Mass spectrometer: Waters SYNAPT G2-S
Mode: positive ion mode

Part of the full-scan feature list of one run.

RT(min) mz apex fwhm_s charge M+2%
3.23 190.946 1.1e2 11 - -
3.23 216.919 9.2e1 20 - -
3.23 206.979 8.2e1 7 - -
3.24 229.892 1.1e2 11 - -
3.24 178.923 1.0e2 13 - -
3.27 195.922 2.3e2 62 - -
3.27 280.871 2.1e2 19 - -
3.27 116.932 1.9e2 18 - -
3.27 159.946 1.6e2 152 - -
3.27 174.934 1.6e2 14 - -
3.27 290.891 1.1e2 8 - -
3.27 258.952 1.0e2 22 - -
3.29 168.956 1.7e2 19 - -
3.29 430.244 1.7e2 23 - -
3.29 160.917 1.1e2 44 - -
3.29 208.883 9.8e1 11 - -
3.29 190.871 7.8e1 26 - -
3.31 414.269 1.8e2 36 - -
3.31 176.985 1.3e2 14 - -
3.31 296.845 1.2e2 24 - -
3.31 239.161 1.0e2 9 - -
3.31 132.101 9.7e1 12 - -
3.31 188.937 9.0e1 21 - -
3.31 122.972 8.1e1 17 - -
3.31 173.132 8.0e1 19 - -
3.32 299.061 2.2e2 13 - -
3.32 218.867 1.9e2 66 - -
3.32 212.934 1.6e2 15 - -
3.32 355.069 1.4e2 28 - -
3.32 114.969 1.4e2 24 - -
3.32 224.965 1.3e2 9 - -
3.32 220.934 1.3e2 8 - -
3.32 208.955 1.2e2 23 - -
3.34 220.905 1.5e2 22 - -
3.34 184.928 1.2e2 10 - -
3.34 177.956 1.1e2 19 - -
3.34 156.889 1.0e2 12 - -
3.34 154.977 9.1e1 7 - -
3.34 279.159 8.5e1 11 - -
3.34 136.990 8.4e1 12 - -
